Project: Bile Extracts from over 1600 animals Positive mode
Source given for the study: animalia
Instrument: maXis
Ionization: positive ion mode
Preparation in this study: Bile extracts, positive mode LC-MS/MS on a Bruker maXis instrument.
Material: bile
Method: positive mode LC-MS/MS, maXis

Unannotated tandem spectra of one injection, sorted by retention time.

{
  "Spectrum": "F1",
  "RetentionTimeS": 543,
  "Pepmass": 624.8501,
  "mz_values": [158.9641,200.9388,216.9227,218.9198,226.9533,289.9347,294.9377,331.9541,332.9611,393.9711,395.9730,413.9788,415.9756,416.9484,455.9890,475.9882,477.9904,540.0105,558.0153,622.0284,622.9418,623.0369],
  "intensity_values": [0.067,0.025,0.071,0.036,0.153,0.021,0.020,0.026,0.023,0.056,0.020,0.033,0.066,0.027,0.056,0.051,0.100,0.122,0.083,1.000,0.025,0.179]
}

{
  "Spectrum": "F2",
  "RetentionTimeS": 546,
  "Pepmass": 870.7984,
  "mz_values": [135.0049,158.9508,174.9535,184.0706,200.9527,216.8969,216.9227,226.9008,226.9530,227.9498,244.9763,259.9199,268.9446,270.9775,310.8428,320.8593,326.8953,336.9237,362.9275,394.8729,401.9356,404.9147,406.8832,406.9298,430.9054,462.8795,498.8930,530.8635],
  "intensity_values": [0.063,0.081,0.067,0.058,0.332,0.055,0.091,0.074,1.000,0.074,0.055,0.062,0.069,0.137,0.070,0.065,0.082,0.154,0.177,0.093,0.056,0.113,0.057,0.058,0.072,0.064,0.073,0.062]
}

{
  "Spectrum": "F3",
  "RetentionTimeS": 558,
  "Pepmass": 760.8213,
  "mz_values": [135.0014,158.9621,159.9801,162.0464,172.0302,184.0691,200.9528,206.9053,216.8598,216.9229,218.9171,226.9066,226.9477,227.9470,242.9459,286.9107,287.9967,294.9396,352.9048,353.8176,368.8985,378.9130,420.7835,420.8611,420.9005,430.9028],
  "intensity_values": [0.053,0.301,0.044,0.045,0.046,0.052,0.219,0.045,0.041,0.402,0.170,0.126,1.000,0.059,0.045,0.041,0.057,0.076,0.124,0.046,0.047,0.059,0.046,0.061,0.058,0.067]
}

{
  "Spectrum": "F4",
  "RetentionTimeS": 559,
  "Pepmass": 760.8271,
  "mz_values": [158.9615,176.0716,184.0760,200.9500,216.1052,216.8824,216.9204,218.9191,226.9510,227.9528,248.8504,252.9567,284.9098,294.8527,294.9339,352.9071,354.8992,354.9527,362.9261,366.9076,373.8564,404.9211,420.8527,420.8925,422.8208,430.9093,549.3809,623.5240],
  "intensity_values": [0.170,0.040,0.047,0.135,0.036,0.093,0.504,0.103,1.000,0.046,0.036,0.036,0.080,0.039,0.080,0.085,0.093,0.039,0.085,0.036,0.037,0.041,0.042,0.057,0.038,0.036,0.036,0.044]
}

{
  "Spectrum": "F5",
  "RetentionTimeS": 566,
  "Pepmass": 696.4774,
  "mz_values": [158.9377,158.9676,162.0474,175.0374,175.9614,190.9190,200.9447,216.9213,216.9747,218.8821,218.9161,226.9515,326.9027,352.9033,362.9430,394.8908,422.9117,560.5031,561.3913,561.4400,561.5056,562.4995,569.3870],
  "intensity_values": [0.036,0.096,0.043,0.023,0.033,0.026,0.111,0.178,0.025,0.047,0.057,0.273,0.030,0.034,0.028,0.023,0.026,1.000,0.030,0.081,0.304,0.026,0.039]
}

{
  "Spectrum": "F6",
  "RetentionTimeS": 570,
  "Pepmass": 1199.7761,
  "mz_values": [158.9573,202.9929,216.9177,226.8920,226.9508,227.9534,336.9183,352.8961,354.9007,362.9245,420.8889,430.9166,462.8414,488.8932,498.8821,560.4044,560.5096,561.5314,572.8486,598.8744,810.5760,1003.0091,1197.7050,1199.7811],
  "intensity_values": [0.050,0.046,0.073,0.054,0.395,0.037,0.046,0.037,0.038,0.107,0.064,0.058,0.050,0.072,0.044,0.043,0.068,0.037,0.039,0.057,0.037,0.042,0.062,1.000]
}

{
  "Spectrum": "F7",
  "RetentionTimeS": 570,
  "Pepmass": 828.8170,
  "mz_values": [158.9597,165.1315,176.0680,200.9507,216.8793,216.9229,218.9180,226.9498,227.9501,260.9164,284.9093,294.9389,337.9240,352.9020,354.8911,362.9291,368.8669,404.9193,420.8758,420.8993,422.8643,430.9173,458.9525,488.8763],
  "intensity_values": [0.210,0.037,0.064,0.087,0.049,0.382,0.088,1.000,0.039,0.038,0.076,0.126,0.050,0.139,0.059,0.143,0.036,0.033,0.062,0.062,0.042,0.049,0.040,0.097]
}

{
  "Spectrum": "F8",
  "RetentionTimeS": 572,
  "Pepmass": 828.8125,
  "mz_values": [158.9602,174.9492,184.0629,197.0223,200.9540,213.1545,216.9225,218.9188,226.9488,284.8758,284.9011,294.9142,316.8797,320.8731,336.9327,352.8479,352.8984,352.9743,354.8940,355.0321,362.9173,404.9136,420.8824,422.9039,430.9109,472.8945,473.8681,556.8540],
  "intensity_values": [0.253,0.045,0.040,0.040,0.102,0.039,0.264,0.078,1.000,0.045,0.056,0.089,0.042,0.040,0.059,0.044,0.158,0.044,0.089,0.041,0.147,0.094,0.142,0.062,0.079,0.051,0.041,0.041]
}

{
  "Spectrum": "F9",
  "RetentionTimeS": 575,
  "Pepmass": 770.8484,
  "mz_values": [158.9635,159.9695,174.9696,176.0775,200.9530,216.9224,218.9209,226.9099,226.9514,228.9465,294.9340,362.9282,420.8912,430.9069,637.4777,768.1431,769.1722],
  "intensity_values": [0.179,0.038,0.021,0.027,0.060,0.059,0.033,0.048,1.000,0.021,0.081,0.126,0.025,0.077,0.028,0.031,0.039]
}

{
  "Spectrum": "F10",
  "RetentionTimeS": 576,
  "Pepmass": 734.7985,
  "mz_values": [135.0065,135.9765,158.9640,190.9263,195.0600,200.9504,218.9110,226.8922,226.9525,227.9557,269.0037,270.9810,294.9301,326.8885,336.9086,362.9404,365.0015,528.8655,663.4388,663.5165,664.4938,691.5140],
  "intensity_values": [0.066,0.054,0.193,0.073,0.050,0.287,0.047,0.078,1.000,0.137,0.046,0.206,0.050,0.120,0.102,0.048,0.056,0.048,0.070,0.060,0.064,0.076]
}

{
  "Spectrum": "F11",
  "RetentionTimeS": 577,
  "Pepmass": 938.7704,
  "mz_values": [158.9617,200.9532,216.9246,226.9512,227.9545,260.9416,270.9488,294.9062,294.9346,324.8412,326.9073,336.9284,352.9266,362.9219,394.8538,394.8879,400.8800,404.9031,420.8897,430.9006,462.8330,462.8574,464.8881,472.9168,498.9137,530.8649,638.7380,692.8381],
  "intensity_values": [0.172,0.254,0.188,1.000,0.065,0.074,0.055,0.059,0.096,0.066,0.088,0.274,0.057,0.289,0.093,0.131,0.059,0.073,0.074,0.126,0.069,0.082,0.058,0.061,0.115,0.096,0.057,0.064]
}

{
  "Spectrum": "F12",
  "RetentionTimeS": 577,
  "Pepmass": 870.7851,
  "mz_values": [134.9949,158.9619,200.9501,216.9200,226.9507,227.9574,270.9711,326.8957,336.9251,362.9318,369.8935,378.9417,394.8597,394.8902,396.9187,397.8925,421.2249,430.9135,432.9132,460.8028,463.7389,464.9147,472.9193,528.8661,530.8967,566.8748,598.8461],
  "intensity_values": [0.087,0.192,0.289,0.201,1.000,0.066,0.116,0.171,0.080,0.273,0.059,0.075,0.068,0.094,0.073,0.053,0.047,0.091,0.062,0.086,0.053,0.091,0.061,0.049,0.046,0.055,0.047]
}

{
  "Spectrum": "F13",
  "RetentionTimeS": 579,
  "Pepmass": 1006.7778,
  "mz_values": [158.9656,163.0537,200.9536,216.9189,226.9500,227.9566,244.9763,270.9734,294.9339,326.9025,336.9263,354.8695,362.9259,394.8650,402.8332,404.9037,420.8866,430.9129,438.8155,462.8774,464.8695,472.9126,498.8979,530.8535,540.8994,566.8941,598.8502,600.8692],
  "intensity_values": [0.164,0.066,0.268,0.166,1.000,0.060,0.063,0.115,0.072,0.070,0.193,0.060,0.347,0.104,0.070,0.112,0.069,0.272,0.063,0.081,0.073,0.062,0.088,0.136,0.061,0.103,0.159,0.066]
}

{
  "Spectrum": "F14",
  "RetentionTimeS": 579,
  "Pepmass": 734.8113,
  "mz_values": [135.0011,158.9645,162.0518,190.9217,191.0231,191.9499,192.9285,200.9520,216.9190,226.9501,242.9369,257.9724,270.9684,294.9279,326.8941,328.9021,336.9204,362.9082,660.4906,705.6655],
  "intensity_values": [0.141,0.344,0.054,0.107,0.049,0.048,0.054,0.553,0.069,1.000,0.048,0.069,0.079,0.086,0.054,0.095,0.128,0.091,0.048,0.048]
}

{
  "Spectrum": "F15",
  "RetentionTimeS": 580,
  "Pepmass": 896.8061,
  "mz_values": [158.9665,200.9453,216.9214,226.9510,227.9583,228.9400,243.9386,251.2304,270.9787,284.9123,294.9405,336.9092,336.9351,352.8966,353.8898,354.0505,354.8941,362.9224,404.9116,420.8114,420.8660,422.8725,430.8837,430.9197,447.8708,488.8759,490.8650,736.8250],
  "intensity_values": [0.256,0.198,0.494,1.000,0.063,0.061,0.072,0.054,0.089,0.096,0.077,0.054,0.071,0.640,0.063,0.062,0.185,0.189,0.070,0.051,0.315,0.144,0.054,0.097,0.052,0.114,0.077,0.052]
}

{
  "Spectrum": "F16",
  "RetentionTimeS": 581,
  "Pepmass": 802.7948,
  "mz_values": [158.9628,184.0749,200.8661,200.9522,204.0626,216.9199,226.9525,227.9299,260.9098,262.9193,270.9286,270.9773,294.9322,302.1804,326.8940,328.8498,334.9654,336.9413,354.8736,362.9249,393.8720,394.8838,429.0569,430.9122,460.8425,566.9161,663.4958,799.4598],
  "intensity_values": [0.196,0.101,0.044,0.439,0.057,0.114,1.000,0.044,0.050,0.050,0.061,0.210,0.050,0.044,0.057,0.075,0.043,0.044,0.042,0.215,0.042,0.061,0.048,0.075,0.047,0.046,0.056,0.056]
}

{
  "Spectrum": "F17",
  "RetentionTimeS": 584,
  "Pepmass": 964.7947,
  "mz_values": [107.9679,158.9623,200.9506,216.9270,218.9129,226.8860,226.9496,227.9487,268.9469,270.9821,294.9386,336.9325,350.9949,352.8958,354.8974,362.9008,362.9317,420.8750,422.8812,430.9040,437.1880,462.8649,488.8777,498.8943,556.8074,556.8408,600.8241,624.8216],
  "intensity_values": [0.063,0.135,0.140,0.218,0.101,0.064,1.000,0.207,0.070,0.100,0.061,0.121,0.055,0.244,0.180,0.070,0.168,0.273,0.121,0.163,0.077,0.054,0.141,0.104,0.079,0.077,0.058,0.097]
}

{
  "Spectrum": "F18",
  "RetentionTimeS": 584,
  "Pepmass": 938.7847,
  "mz_values": [158.9570,200.9492,216.9203,218.9104,226.9526,227.9536,252.8869,255.9671,270.9777,294.9306,326.8869,336.9265,352.8972,362.9031,362.9278,394.8904,396.8916,404.9196,420.8797,430.9074,462.8736,464.8974,488.8669,498.8633,530.8505,532.8686,612.8768,851.7839],
  "intensity_values": [0.079,0.241,0.198,0.081,1.000,0.053,0.047,0.052,0.120,0.104,0.062,0.088,0.106,0.135,0.139,0.101,0.054,0.144,0.069,0.167,0.108,0.053,0.062,0.054,0.079,0.051,0.058,0.053]
}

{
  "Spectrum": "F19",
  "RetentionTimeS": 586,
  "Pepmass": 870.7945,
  "mz_values": [158.9620,200.9003,200.9349,200.9538,206.8886,216.9195,226.9519,227.9518,260.9548,268.9471,270.9194,270.9691,294.9364,326.8895,336.9277,342.9060,362.9209,394.8821,404.9280,420.8493,420.8869,430.9051,462.8768,463.1281,472.9158,488.8790,530.7819,532.8391],
  "intensity_values": [0.362,0.055,0.115,0.159,0.049,0.119,1.000,0.111,0.053,0.079,0.049,0.081,0.065,0.111,0.173,0.053,0.197,0.128,0.059,0.055,0.073,0.139,0.063,0.050,0.051,0.050,0.060,0.061]
}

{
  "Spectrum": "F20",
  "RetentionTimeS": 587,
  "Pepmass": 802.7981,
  "mz_values": [135.0048,158.9387,158.9632,184.0272,200.9503,216.9225,218.9040,226.9502,227.9434,270.9735,294.9352,310.9206,326.8763,336.9138,351.9825,354.9066,362.9286,394.8844,396.8886,404.9142,420.8893,422.8777,430.8979,439.0322,462.8790,499.9032,532.8400,665.4860],
  "intensity_values": [0.116,0.053,0.183,0.048,0.302,0.076,0.045,1.000,0.071,0.115,0.117,0.055,0.042,0.051,0.046,0.051,0.213,0.064,0.051,0.056,0.069,0.048,0.087,0.042,0.082,0.045,0.060,0.081]
}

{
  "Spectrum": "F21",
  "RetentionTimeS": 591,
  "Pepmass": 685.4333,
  "mz_values": [226.9498,685.4324],
  "intensity_values": [0.007,1.000]
}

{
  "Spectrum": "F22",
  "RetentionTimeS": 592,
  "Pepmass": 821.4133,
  "mz_values": [134.9888,149.0184,157.0852,158.9624,162.0478,200.9473,206.8920,216.9216,226.9502,276.8826,294.9293,336.9322,342.8628,362.9202,366.9025,412.8623,420.8633,422.8840,459.1287,616.4627,685.2674,685.4306,686.3184,686.4335,687.4309],
  "intensity_values": [0.033,0.031,0.046,0.107,0.033,0.063,0.044,0.166,0.284,0.031,0.033,0.041,0.040,0.030,0.036,0.033,0.055,0.033,0.036,0.031,0.033,1.000,0.079,0.509,0.156]
}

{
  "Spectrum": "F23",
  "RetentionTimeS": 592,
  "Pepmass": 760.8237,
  "mz_values": [98.0561,101.0707,158.9616,184.0801,200.9495,216.8794,216.9211,218.9172,226.9510,227.9527,270.9799,284.9985,294.8792,294.9363,352.8875,354.8974,356.0353,362.9093,420.8647,422.8742,486.9631,588.8875],
  "intensity_values": [0.038,0.199,0.213,0.040,0.097,0.071,0.518,0.211,1.000,0.085,0.038,0.081,0.043,0.052,0.117,0.060,0.035,0.053,0.057,0.078,0.041,0.038]
}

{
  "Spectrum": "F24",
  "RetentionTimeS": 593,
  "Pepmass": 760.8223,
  "mz_values": [101.0640,134.9971,153.0686,158.9615,200.9478,216.9211,218.9187,226.9502,242.9273,270.9800,284.9082,294.9354,310.8566,312.9631,326.9051,336.9278,338.9626,352.8979,354.8287,354.8934,362.9375,410.2908,420.8600,420.8831,421.8925,430.8757,430.9199,713.4553],
  "intensity_values": [0.035,0.037,0.032,0.190,0.143,0.520,0.137,1.000,0.032,0.081,0.046,0.032,0.033,0.032,0.053,0.041,0.035,0.117,0.032,0.074,0.107,0.032,0.075,0.078,0.045,0.043,0.053,0.035]
}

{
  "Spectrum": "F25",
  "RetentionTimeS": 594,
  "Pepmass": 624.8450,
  "mz_values": [125.9902,158.9630,200.9512,216.9207,217.9165,217.9501,218.9219,226.9493,268.9196,284.8127,286.0368,298.0094,331.9438,371.9678,393.9319,393.9734,413.9753,455.9603,475.9962,477.9761,539.9902,540.9651,541.0071,558.0090,559.5247,621.8897,622.0277,623.0280],
  "intensity_values": [0.046,0.196,0.170,0.355,0.042,0.042,0.066,0.572,0.052,0.036,0.035,0.038,0.042,0.038,0.037,0.050,0.079,0.055,0.040,0.081,0.209,0.046,0.044,0.101,0.038,0.048,1.000,0.194]
}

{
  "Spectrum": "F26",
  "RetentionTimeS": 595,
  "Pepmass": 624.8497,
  "mz_values": [120.0018,158.9629,200.9545,216.9220,218.8907,218.9168,226.9098,226.9496,283.0075,288.9322,290.9514,299.2045,336.9411,351.9611,352.8907,373.9624,393.9612,413.9401,477.9932,539.9509,540.0140,558.0267,558.9946,621.8685,621.9520,622.0280,622.9354,623.0320],
  "intensity_values": [0.035,0.408,0.074,0.347,0.062,0.091,0.063,0.592,0.038,0.038,0.036,0.033,0.038,0.043,0.070,0.032,0.062,0.035,0.097,0.050,0.128,0.047,0.032,0.063,0.135,1.000,0.042,0.162]
}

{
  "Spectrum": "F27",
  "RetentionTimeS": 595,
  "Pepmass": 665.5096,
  "mz_values": [135.0020,158.9410,158.9651,162.0561,190.9213,200.9207,200.9506,216.9116,218.9667,226.9185,226.9507,228.9580,311.2942,326.8976,404.9214,430.9102,439.1974,495.2546,496.2699,551.2726,551.3187,552.2916,552.3296,607.3766,665.5144],
  "intensity_values": [0.115,0.121,0.468,0.060,0.087,0.135,0.367,0.082,0.052,0.095,1.000,0.075,0.267,0.053,0.070,0.068,0.102,0.228,0.140,0.086,0.330,0.067,0.105,0.136,0.287]
}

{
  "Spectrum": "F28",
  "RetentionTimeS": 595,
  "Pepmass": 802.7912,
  "mz_values": [135.0040,158.9610,184.0508,190.9102,190.9261,200.9510,216.9194,226.8856,226.9473,227.9548,256.9645,270.9757,294.9403,298.0237,312.9333,336.9231,362.9288,362.9633,363.6887,392.8824,394.8684,404.9447,420.8860,430.9030,462.8719,665.5089,666.4949],
  "intensity_values": [0.145,0.156,0.063,0.048,0.087,0.393,0.091,0.052,1.000,0.055,0.043,0.203,0.149,0.057,0.044,0.071,0.144,0.043,0.049,0.068,0.053,0.048,0.043,0.196,0.077,0.100,0.042]
}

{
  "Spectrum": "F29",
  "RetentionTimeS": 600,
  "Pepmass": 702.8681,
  "mz_values": [158.9632,176.0707,200.9573,226.9018,226.9514,243.9410,294.8687,294.9312,362.9272,430.9110],
  "intensity_values": [0.240,0.020,0.055,0.086,1.000,0.022,0.025,0.078,0.164,0.036]
}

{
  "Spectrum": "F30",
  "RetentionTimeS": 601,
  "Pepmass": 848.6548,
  "mz_values": [158.9588,174.0529,176.0634,200.9565,216.9207,217.0745,226.9518,227.9502,228.9536,268.9633,270.9392,270.9799,284.9022,294.9424,298.0273,310.9332,311.9131,320.0459,336.9304,352.8969,362.9312,404.9572,410.8029,447.9005,453.1813,460.8709,848.6587],
  "intensity_values": [0.139,0.053,0.073,0.199,0.247,0.052,0.462,0.050,0.056,0.051,0.050,0.089,0.050,0.122,0.061,0.080,0.057,0.056,0.073,0.132,0.106,0.066,0.052,0.051,0.050,0.066,1.000]
}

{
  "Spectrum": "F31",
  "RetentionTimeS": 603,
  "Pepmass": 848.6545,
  "mz_values": [158.9627,190.0509,200.9519,201.9332,216.9267,226.9516,243.9305,244.9473,281.0111,294.9334,298.0213,306.9339,310.9378,312.0477,324.8894,336.9156,336.9379,352.8851,354.8992,362.9228,386.8078,410.8609,430.9150,438.9152,519.9286,588.4955,669.6086,848.6584],
  "intensity_values": [0.081,0.037,0.078,0.043,0.114,0.512,0.063,0.041,0.044,0.049,0.036,0.049,0.053,0.062,0.035,0.045,0.072,0.035,0.041,0.094,0.041,0.048,0.041,0.054,0.035,0.066,0.042,1.000]
}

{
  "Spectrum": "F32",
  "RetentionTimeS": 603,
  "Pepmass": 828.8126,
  "mz_values": [158.9619,200.9491,216.8864,216.9200,218.9208,226.9526,227.9279,228.9618,264.2211,264.2630,265.2593,282.2783,284.9790,286.0348,287.0349,294.9382,298.0175,336.9001,352.8971,362.9193,398.9178,420.8776,422.8759,430.9181,458.9779,488.8807,490.8439,692.5297],
  "intensity_values": [0.217,0.151,0.092,0.357,0.130,1.000,0.037,0.053,0.069,0.211,0.062,0.061,0.039,0.046,0.045,0.064,0.043,0.069,0.286,0.107,0.038,0.195,0.065,0.094,0.037,0.086,0.074,0.049]
}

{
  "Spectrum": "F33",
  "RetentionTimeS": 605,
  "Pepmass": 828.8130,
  "mz_values": [135.0005,158.9648,200.9473,201.9600,216.9213,218.9217,226.9517,227.9410,252.2686,264.2670,270.9843,284.9180,285.9985,286.9785,294.9425,352.9012,354.9020,362.9285,420.8633,420.8922,422.8759,423.8885,430.9077,490.8702,498.9148,557.0138,628.5847,825.6708],
  "intensity_values": [0.077,0.224,0.073,0.051,0.380,0.228,1.000,0.063,0.060,0.159,0.074,0.074,0.049,0.049,0.127,0.275,0.101,0.211,0.189,0.126,0.061,0.048,0.099,0.054,0.049,0.067,0.048,0.049]
}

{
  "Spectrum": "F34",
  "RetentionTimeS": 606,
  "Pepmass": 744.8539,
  "mz_values": [132.9883,135.0014,158.9654,174.9548,200.9520,201.9568,216.9236,218.9176,226.9515,243.9078,266.9894,268.9482,269.0082,270.9755,272.9671,336.9230,337.9201,346.2478,396.9090,404.8841,404.9131,405.9346,408.8995,410.8541,422.8958,455.9080,472.9046,548.9581],
  "intensity_values": [0.061,0.236,0.321,0.055,1.000,0.074,0.075,0.094,0.595,0.084,0.053,0.073,0.067,0.332,0.057,0.548,0.053,0.055,0.057,0.059,0.071,0.064,0.058,0.070,0.062,0.070,0.066,0.052]
}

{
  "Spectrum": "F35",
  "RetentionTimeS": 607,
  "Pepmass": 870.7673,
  "mz_values": [158.9623,175.0311,176.0582,200.9422,216.9201,226.9045,226.9508,247.0145,270.9795,286.0373,291.8469,294.9292,326.9066,344.8728,362.8932,362.9334,392.8593,404.9175,420.8867,430.8902,430.9246,474.9194,624.8333],
  "intensity_values": [0.200,0.035,0.064,0.146,0.056,0.051,1.000,0.034,0.122,0.042,0.035,0.099,0.054,0.037,0.054,0.099,0.037,0.047,0.046,0.043,0.048,0.033,0.040]
}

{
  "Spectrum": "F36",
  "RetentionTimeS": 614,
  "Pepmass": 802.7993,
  "mz_values": [135.0056,158.9645,169.0142,190.9279,200.9523,201.9525,216.9230,226.9498,227.9581,260.9472,264.2801,265.2608,270.9588,294.9403,325.9075,336.9156,336.9472,362.9216,394.8829,402.7641,404.9149,430.8985,461.9883,472.8676,667.4590,667.5245,668.5242,669.5237],
  "intensity_values": [0.073,0.213,0.050,0.040,0.161,0.048,0.046,1.000,0.039,0.036,0.040,0.044,0.041,0.111,0.051,0.054,0.039,0.139,0.086,0.036,0.045,0.047,0.042,0.042,0.041,0.152,0.084,0.036]
}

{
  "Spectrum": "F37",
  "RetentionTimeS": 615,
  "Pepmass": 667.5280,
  "mz_values": [135.0039,158.8948,158.9635,159.9489,191.8813,192.9202,200.9510,216.9196,218.9266,226.8900,226.9492,260.9481,268.9311,269.9783,270.9755,283.2162,311.2963,312.3001,324.9124,327.2362,328.0353,336.9387,362.9172,392.8918,430.9203,667.5239],
  "intensity_values": [0.093,0.037,0.195,0.035,0.036,0.044,0.248,0.050,0.041,0.047,1.000,0.050,0.040,0.038,0.054,0.035,0.268,0.128,0.035,0.046,0.042,0.049,0.042,0.044,0.037,0.307]
}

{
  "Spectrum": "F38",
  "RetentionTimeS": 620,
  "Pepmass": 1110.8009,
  "mz_values": [148.9818,158.9681,200.9488,216.9210,226.9095,226.9500,227.9562,294.9391,314.0226,326.9152,362.9297,420.8836,430.8116,430.9116,431.9193,472.9240,498.8139,498.9034,564.9385,566.8012,566.8868,634.8552,644.5294,667.5172,699.7988,702.8793,770.8246,835.6563],
  "intensity_values": [0.050,0.146,0.087,0.156,0.080,1.000,0.075,0.082,0.055,0.059,0.347,0.100,0.049,0.355,0.086,0.059,0.058,0.171,0.069,0.069,0.156,0.190,0.051,0.049,0.049,0.072,0.069,0.056]
}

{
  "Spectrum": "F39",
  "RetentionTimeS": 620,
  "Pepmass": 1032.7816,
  "mz_values": [135.0038,158.9480,162.0544,200.9286,216.9232,226.9526,294.9361,336.9093,337.9334,352.8996,354.9011,362.9370,404.9136,420.8738,422.8946,430.9172,432.8864,488.8803,490.8606,498.9040,556.8455,558.8465,566.8635,617.5093,624.7971,625.8554,719.8593,896.8040],
  "intensity_values": [0.091,0.141,0.087,0.058,0.244,1.000,0.222,0.102,0.065,0.262,0.163,0.228,0.068,0.286,0.181,0.195,0.066,0.097,0.086,0.123,0.118,0.078,0.061,0.059,0.063,0.065,0.063,0.064]
}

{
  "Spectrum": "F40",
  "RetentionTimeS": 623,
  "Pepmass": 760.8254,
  "mz_values": [120.9650,135.0005,158.9475,158.9638,200.9522,216.9245,218.9199,226.9069,226.9483,227.9549,228.9574,234.9348,243.9481,270.9689,274.9090,284.0075,285.0078,294.9431,336.9216,351.8892,352.8957,354.8960,362.9267,420.8808,430.8910,430.9302,488.8726],
  "intensity_values": [0.028,0.046,0.046,0.093,0.093,0.395,0.173,0.111,1.000,0.058,0.040,0.034,0.031,0.028,0.028,0.032,0.027,0.049,0.110,0.031,0.158,0.089,0.102,0.102,0.027,0.028,0.046]
}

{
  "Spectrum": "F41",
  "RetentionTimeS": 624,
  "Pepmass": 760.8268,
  "mz_values": [134.9976,150.9209,158.9483,158.9671,185.0247,200.9486,216.9237,217.0606,218.9157,226.9498,227.9624,270.9627,292.9666,294.9312,326.8257,336.9098,352.8604,352.8989,354.8828,362.8711,362.9141,418.9631,420.8824,421.2239,430.9106,456.8484,674.4944,693.5259],
  "intensity_values": [0.047,0.029,0.081,0.179,0.032,0.127,0.517,0.030,0.128,1.000,0.034,0.052,0.036,0.093,0.032,0.047,0.073,0.240,0.046,0.031,0.045,0.029,0.054,0.040,0.036,0.044,0.030,0.043]
}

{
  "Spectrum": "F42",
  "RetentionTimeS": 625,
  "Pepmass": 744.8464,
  "mz_values": [134.0160,135.0018,158.9439,158.9660,162.0450,200.8391,200.9529,201.9587,202.9586,206.8903,226.9500,260.1950,268.9645,269.9852,270.9769,310.9138,326.8861,336.8776,336.9300,337.9444,346.9771,379.8926,404.9101,420.8722,498.9202],
  "intensity_values": [0.061,0.129,0.058,0.115,0.053,0.059,1.000,0.060,0.061,0.053,0.229,0.056,0.055,0.077,0.283,0.053,0.052,0.051,0.276,0.089,0.056,0.054,0.107,0.056,0.052]
}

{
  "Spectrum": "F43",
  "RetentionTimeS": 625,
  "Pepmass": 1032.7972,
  "mz_values": [134.9987,158.9656,176.0674,200.9386,216.9141,226.9001,226.9482,228.9539,242.9378,265.9525,294.9354,336.9312,352.8719,354.8824,362.9281,420.8872,422.8859,430.9139,431.9272,472.8918,488.8658,498.9089,556.8678,558.8628,617.5021,624.8473,636.7891,692.8391],
  "intensity_values": [0.064,0.192,0.086,0.090,0.099,0.085,1.000,0.079,0.064,0.067,0.115,0.120,0.104,0.165,0.201,0.229,0.123,0.125,0.062,0.070,0.173,0.104,0.197,0.127,0.066,0.118,0.067,0.080]
}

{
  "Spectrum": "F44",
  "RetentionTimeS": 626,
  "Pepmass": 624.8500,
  "mz_values": [158.9624,200.9516,216.9200,217.0562,218.8906,218.9239,226.8952,226.9488,227.9632,290.9180,292.9395,331.9576,350.9573,351.0062,373.9626,413.9753,455.9679,475.9469,475.9884,477.9823,493.9961,540.0016,540.9985,557.9819,558.0227,622.0310,622.9457,623.0278],
  "intensity_values": [0.243,0.091,0.249,0.038,0.048,0.123,0.055,0.450,0.044,0.067,0.038,0.056,0.050,0.048,0.058,0.097,0.057,0.044,0.093,0.065,0.038,0.263,0.043,0.065,0.098,1.000,0.055,0.196]
}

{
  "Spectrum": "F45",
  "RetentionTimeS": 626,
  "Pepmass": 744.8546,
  "mz_values": [135.0024,158.9652,176.0661,200.9513,226.9494,268.9302,269.9857,270.9752,294.9374,336.9274,337.9339,404.8929,404.9238,420.8720,430.9023,617.4940],
  "intensity_values": [0.077,0.099,0.044,1.000,0.258,0.084,0.054,0.316,0.058,0.349,0.043,0.055,0.118,0.064,0.041,0.077]
}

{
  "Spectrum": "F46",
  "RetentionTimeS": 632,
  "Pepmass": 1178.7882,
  "mz_values": [135.0051,158.9609,162.0480,216.9162,226.9510,270.9783,294.9334,336.9295,362.9256,404.9028,420.8968,430.9122,431.9031,431.9258,447.8959,498.8661,498.9041,504.9265,552.8752,566.8922,624.8434,634.8699,702.8464,770.8499,776.8308,838.7873,838.8275,906.7719],
  "intensity_values": [0.055,0.113,0.076,0.113,1.000,0.150,0.120,0.058,0.373,0.065,0.062,0.753,0.090,0.099,0.062,0.194,0.410,0.065,0.054,0.195,0.068,0.293,0.233,0.127,0.054,0.063,0.074,0.068]
}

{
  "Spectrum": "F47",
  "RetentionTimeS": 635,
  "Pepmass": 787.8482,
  "mz_values": [124.0911,135.0025,158.9670,174.9502,184.0781,200.9535,216.9217,226.9484,242.9396,243.9457,244.9801,254.9887,270.9702,310.9268,312.0251,312.0581,314.9799,336.9119,357.0061,362.9233,378.9197,379.9070,404.8996,447.8849,464.8837,498.9016,506.9326,666.8181],
  "intensity_values": [0.053,0.078,0.215,0.069,0.077,0.173,0.261,1.000,0.062,0.086,0.072,0.057,0.100,0.066,0.066,0.064,0.055,0.114,0.056,0.056,0.064,0.061,0.052,0.059,0.056,0.075,0.053,0.061]
}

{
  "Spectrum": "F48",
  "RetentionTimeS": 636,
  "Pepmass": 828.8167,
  "mz_values": [149.0232,158.9607,160.9785,200.9506,216.9227,218.9250,226.9514,227.9575,270.9836,284.9088,286.9708,294.9463,336.9083,344.8874,352.8514,352.8962,355.6924,362.9250,417.0100,420.8549,420.8859,422.8583,430.9120,433.9920,490.8664,544.9669,558.9981,743.5318],
  "intensity_values": [0.031,0.131,0.032,0.085,0.384,0.162,1.000,0.035,0.055,0.062,0.031,0.078,0.047,0.033,0.081,0.261,0.032,0.158,0.029,0.042,0.132,0.042,0.131,0.030,0.029,0.029,0.029,0.033]
}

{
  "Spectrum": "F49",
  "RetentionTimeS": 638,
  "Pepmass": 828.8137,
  "mz_values": [132.9892,135.0015,148.0319,158.9610,174.9509,200.9532,216.8889,216.9222,218.9177,226.9501,227.9576,270.9766,285.0003,294.8858,294.9391,336.9292,352.8991,354.8907,362.9264,420.8875,421.9055,422.8842,430.8322,430.9140,488.8884,488.9561,489.8960,556.8633],
  "intensity_values": [0.043,0.048,0.040,0.152,0.040,0.170,0.061,0.324,0.190,1.000,0.047,0.059,0.038,0.042,0.081,0.044,0.205,0.093,0.136,0.203,0.054,0.042,0.055,0.097,0.046,0.041,0.046,0.059]
}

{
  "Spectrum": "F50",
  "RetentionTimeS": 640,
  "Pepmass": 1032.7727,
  "mz_values": [158.9652,216.9225,218.8914,226.9507,270.9760,294.9460,295.9440,336.9278,352.9037,353.0273,354.8953,362.8416,362.9151,404.9193,420.8831,421.8890,422.8657,422.8953,430.9079,488.8245,488.8712,490.8831,498.8791,558.8507,566.8578,624.8758,760.8489,760.9899],
  "intensity_values": [0.163,0.097,0.056,1.000,0.110,0.109,0.078,0.065,0.166,0.054,0.092,0.047,0.130,0.094,0.272,0.049,0.044,0.059,0.186,0.050,0.207,0.094,0.105,0.072,0.054,0.063,0.047,0.048]
}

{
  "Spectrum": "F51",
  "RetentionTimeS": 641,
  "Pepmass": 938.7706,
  "mz_values": [158.9627,200.9539,216.9073,226.9502,228.9292,258.9901,268.9382,270.9800,294.9385,298.0262,326.2200,327.2328,336.9078,352.8937,362.9262,394.8901,404.9025,430.9121,432.9149,464.8729,472.9044,474.7958,488.8645,498.9034,530.8497,566.8886,634.8898,668.6105],
  "intensity_values": [0.147,0.142,0.040,1.000,0.040,0.039,0.046,0.077,0.105,0.050,0.043,0.041,0.056,0.041,0.175,0.047,0.051,0.291,0.041,0.045,0.066,0.041,0.049,0.071,0.049,0.077,0.053,0.042]
}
